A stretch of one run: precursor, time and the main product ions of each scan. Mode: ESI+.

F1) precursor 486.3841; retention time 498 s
(113.0243, 10)
(186.1398, 7)
(248.0409, 7)
(248.8869, 8)
(261.1269, 8)
(280.9034, 7)
(332.8057, 9)
(340.9934, 8)
(353.3009, 8)
(372.9713, 7)
(389.0818, 8)
(393.4820, 7)
(429.8091, 7)
(442.7345, 7)
(471.2979, 7)
(477.8719, 8)
(483.4155, 9)
(486.3825, 100)

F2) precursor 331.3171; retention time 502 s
(80.9477, 75)
(95.0166, 55)
(105.0316, 91)
(107.0689, 100)
(149.0621, 73)
(186.9680, 98)
(247.2120, 62)
(259.1008, 43)
(261.1174, 77)
(261.2331, 77)
(283.8900, 62)
(284.8085, 54)
(295.1840, 77)
(309.9235, 71)
(313.1340, 75)
(313.2829, 82)
(314.2959, 82)
(329.1891, 84)

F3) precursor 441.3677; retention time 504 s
(149.0578, 20)
(161.1018, 26)
(173.1006, 18)
(179.0700, 28)
(187.1391, 25)
(215.1791, 37)
(253.1992, 25)
(267.2827, 28)
(298.9222, 26)
(302.9017, 22)
(303.2339, 20)
(315.2873, 30)
(318.2805, 19)
(323.3330, 28)
(366.2149, 34)
(375.0092, 19)
(427.3363, 17)
(441.3705, 100)

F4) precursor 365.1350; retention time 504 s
(226.9566, 31)
(247.8909, 25)
(249.0817, 29)
(254.2410, 4)
(266.1464, 32)
(276.9595, 21)
(296.8704, 28)
(321.3307, 20)
(352.0581, 4)
(365.1371, 100)

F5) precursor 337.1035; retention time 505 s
(90.9700, 23)
(117.9634, 15)
(153.0154, 10)
(161.0940, 23)
(163.9043, 17)
(181.0892, 12)
(208.9090, 20)
(220.8378, 25)
(239.2320, 15)
(269.0337, 21)
(291.1301, 18)
(315.0716, 12)
(318.3156, 8)
(319.1816, 15)
(319.2846, 22)
(332.3597, 16)
(335.2180, 16)
(337.1007, 100)

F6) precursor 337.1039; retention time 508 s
(89.0593, 36)
(170.9725, 4)
(242.8582, 44)
(243.1991, 35)
(318.8049, 24)
(321.8647, 36)
(332.0224, 11)
(337.1068, 100)

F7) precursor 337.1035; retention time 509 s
(82.9433, 33)
(89.0593, 44)
(155.0705, 48)
(199.0575, 43)
(208.9174, 41)
(284.1074, 32)
(298.2689, 45)
(308.9055, 20)
(319.2844, 36)
(337.1017, 100)

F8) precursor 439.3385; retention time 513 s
(99.0802, 41)
(123.1119, 33)
(162.9109, 33)
(163.0683, 35)
(185.8906, 37)
(191.1392, 38)
(198.0188, 40)
(235.0050, 52)
(243.1719, 43)
(283.1974, 32)
(287.2352, 37)
(297.9607, 41)
(372.2197, 34)
(414.1700, 50)
(419.2018, 48)
(421.3413, 43)
(423.3350, 37)
(439.3384, 100)

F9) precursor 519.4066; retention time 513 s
(113.0097, 100)
(116.1109, 78)
(121.0997, 87)
(135.0036, 65)
(173.1530, 76)
(174.1653, 78)
(185.1298, 87)
(189.0917, 76)
(199.1001, 71)
(214.1656, 75)
(227.1454, 75)
(231.1930, 89)
(251.1852, 72)
(269.7128, 75)
(272.7076, 69)
(510.9129, 76)
(513.8693, 70)
(516.3670, 65)

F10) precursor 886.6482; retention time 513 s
(140.0671, 36)
(171.1350, 77)
(191.1145, 41)
(199.1654, 72)
(227.1978, 100)
(228.2081, 86)
(255.2329, 43)
(315.1074, 43)
(350.2590, 45)
(360.2630, 38)
(403.2988, 34)
(429.2660, 42)
(458.0661, 38)
(488.7150, 35)
(521.3181, 38)
(561.5308, 38)
(819.5213, 35)
(886.6403, 65)

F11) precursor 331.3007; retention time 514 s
(139.9871, 32)
(147.0840, 82)
(149.0627, 38)
(149.0991, 23)
(165.1157, 44)
(218.8633, 43)
(219.1134, 32)
(229.2355, 18)
(237.1248, 35)
(253.3163, 15)
(267.1593, 32)
(273.2108, 39)
(286.8792, 11)
(313.2856, 43)
(331.3054, 100)

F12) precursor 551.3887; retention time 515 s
(85.1028, 65)
(89.0552, 78)
(145.1016, 62)
(177.1333, 61)
(188.1089, 61)
(193.0845, 53)
(247.8847, 51)
(270.0164, 61)
(336.7562, 62)
(417.7458, 50)
(457.3090, 67)
(517.4761, 58)
(527.9886, 51)
(541.3823, 56)
(543.3925, 50)
(549.3632, 61)
(549.4128, 60)
(551.3845, 100)

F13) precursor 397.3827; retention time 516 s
(85.0991, 46)
(90.9757, 47)
(107.0813, 43)
(116.9960, 44)
(134.1065, 59)
(151.1572, 79)
(161.1290, 78)
(196.9766, 46)
(229.1902, 45)
(236.9930, 46)
(237.9978, 42)
(245.2282, 50)
(311.3058, 47)
(321.6586, 46)
(342.7838, 51)
(380.7864, 42)
(381.3336, 56)
(397.3832, 100)

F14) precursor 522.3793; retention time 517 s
(125.1294, 80)
(173.1556, 80)
(184.8809, 84)
(190.9578, 97)
(237.0052, 71)
(284.2587, 65)
(284.9127, 74)
(285.9471, 67)
(308.2496, 84)
(346.8406, 71)
(379.1086, 68)
(381.3210, 97)
(406.7472, 80)
(454.8295, 67)
(455.7288, 70)
(503.3916, 74)
(507.3466, 81)
(519.9245, 100)

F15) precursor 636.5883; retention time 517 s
(109.1130, 46)
(135.0058, 43)
(163.0428, 43)
(231.1052, 41)
(281.2403, 55)
(282.9163, 55)
(283.2602, 50)
(284.2665, 63)
(301.1880, 45)
(309.2773, 74)
(339.1681, 52)
(356.3381, 45)
(378.8686, 44)
(535.3958, 44)
(599.4560, 42)
(620.5853, 40)
(634.5723, 78)
(636.5900, 100)

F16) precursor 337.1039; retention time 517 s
(111.1176, 23)
(125.0937, 33)
(133.0793, 36)
(151.0935, 41)
(161.0940, 41)
(190.1398, 4)
(206.1112, 27)
(208.9176, 36)
(235.0443, 11)
(238.8570, 19)
(266.1882, 18)
(318.8691, 20)
(320.2942, 33)
(337.1036, 100)

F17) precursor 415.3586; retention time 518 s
(95.0825, 87)
(122.1299, 82)
(132.0995, 70)
(175.1122, 49)
(176.1185, 70)
(252.0898, 54)
(265.2581, 88)
(277.9127, 70)
(279.0207, 60)
(290.2590, 82)
(336.2379, 45)
(371.0885, 73)
(379.3307, 90)
(388.7680, 54)
(396.4370, 84)
(397.4351, 100)
(401.3284, 42)
(413.2686, 81)

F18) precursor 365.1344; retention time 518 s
(83.0231, 36)
(92.9813, 26)
(163.0782, 24)
(204.9826, 31)
(295.0814, 20)
(296.0964, 30)
(319.2917, 33)
(345.8857, 16)
(347.3069, 19)
(349.2917, 23)
(365.1343, 100)

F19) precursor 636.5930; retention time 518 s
(155.0830, 42)
(186.1588, 36)
(202.1661, 38)
(210.1146, 38)
(232.1881, 52)
(283.1468, 37)
(283.2638, 100)
(284.2778, 49)
(309.2755, 55)
(310.2811, 45)
(338.2750, 50)
(408.8101, 39)
(440.3492, 39)
(468.3506, 39)
(574.9067, 36)
(633.4282, 39)
(634.6057, 48)
(636.5909, 76)

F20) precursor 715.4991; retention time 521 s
(164.9164, 14)
(187.2428, 11)
(199.1280, 14)
(217.1285, 14)
(227.1303, 13)
(228.2011, 11)
(235.0933, 14)
(264.8992, 15)
(339.3475, 11)
(389.2273, 11)
(393.2892, 14)
(394.2887, 16)
(432.2239, 13)
(441.2471, 15)
(457.1431, 13)
(515.3130, 12)
(712.5489, 12)
(715.4928, 100)

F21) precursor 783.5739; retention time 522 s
(173.0954, 17)
(173.1503, 18)
(207.9851, 18)
(208.9208, 22)
(216.9294, 18)
(226.9466, 18)
(232.1794, 19)
(237.1492, 19)
(339.2927, 20)
(393.2947, 100)
(394.2985, 21)
(413.2669, 61)
(415.2630, 19)
(444.8751, 21)
(579.4521, 17)
(590.8026, 24)
(745.3737, 19)
(780.5189, 17)

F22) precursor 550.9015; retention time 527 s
(81.0323, 28)
(101.0988, 36)
(115.1130, 100)
(158.1256, 26)
(173.1537, 50)
(175.1314, 35)
(214.1550, 71)
(231.1956, 38)
(233.2104, 29)
(243.1820, 55)
(249.2119, 28)
(249.2417, 27)
(257.2324, 27)
(270.2190, 27)
(371.2499, 27)
(427.2850, 25)
(505.3382, 25)
(539.9417, 25)

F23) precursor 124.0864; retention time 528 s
(124.0362, 34)
(124.0873, 100)
(124.1116, 6)
(124.5387, 12)

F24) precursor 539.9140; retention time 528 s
(115.1072, 67)
(118.0931, 72)
(133.0809, 88)
(153.0500, 94)
(208.1026, 71)
(214.1597, 75)
(218.0875, 70)
(232.2127, 100)
(243.0447, 77)
(249.1978, 84)
(251.1819, 75)
(261.2140, 81)
(335.1711, 68)
(374.8783, 80)
(430.2837, 70)
(463.7977, 75)
(511.4205, 81)
(527.1940, 70)

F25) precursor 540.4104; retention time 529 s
(96.0512, 39)
(115.1145, 46)
(151.1523, 35)
(173.1591, 48)
(175.0124, 100)
(219.1543, 35)
(226.9535, 36)
(237.2194, 43)
(283.2841, 37)
(304.8524, 49)
(312.3044, 40)
(328.2053, 36)
(383.3275, 36)
(494.4044, 36)
(494.8687, 41)
(523.4166, 36)
(538.4911, 39)
(538.8602, 37)

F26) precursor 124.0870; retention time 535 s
(123.0870, 29)
(123.9604, 11)
(124.0356, 27)
(124.0871, 100)

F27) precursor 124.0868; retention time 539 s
(112.0333, 7)
(124.0860, 100)

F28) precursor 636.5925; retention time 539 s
(117.0541, 14)
(213.1689, 13)
(255.2245, 16)
(283.2627, 82)
(284.2541, 17)
(284.2777, 15)
(294.2185, 14)
(307.2523, 16)
(309.2804, 100)
(310.2850, 12)
(311.3007, 23)
(334.1747, 13)
(411.3791, 14)
(412.3756, 16)
(425.0914, 15)
(633.4208, 17)
(634.5845, 34)
(636.5911, 57)

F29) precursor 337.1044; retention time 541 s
(120.9902, 21)
(139.1133, 48)
(151.1082, 32)
(170.9650, 59)
(184.8944, 52)
(200.9695, 12)
(230.8664, 29)
(259.8437, 5)
(289.0784, 11)
(319.3309, 42)
(320.2517, 41)
(320.7072, 18)
(335.2036, 37)
(337.1004, 100)

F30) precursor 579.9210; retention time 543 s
(124.0981, 77)
(127.1500, 61)
(159.1346, 74)
(170.1006, 67)
(184.8837, 55)
(184.9161, 60)
(191.0759, 82)
(214.1539, 77)
(214.1800, 100)
(241.1323, 59)
(253.0094, 59)
(261.2043, 71)
(269.7224, 74)
(279.8485, 57)
(280.2710, 59)
(359.7611, 64)
(560.5228, 71)
(568.9458, 62)

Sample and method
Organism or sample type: Homo sapiens
Instrument: maXis
Material: skin swab, Foot
Time: week 9
Treatment: personal products resumed
Clinical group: healthy
Method: C18 positive ESI, maXis Q-TOF
Project: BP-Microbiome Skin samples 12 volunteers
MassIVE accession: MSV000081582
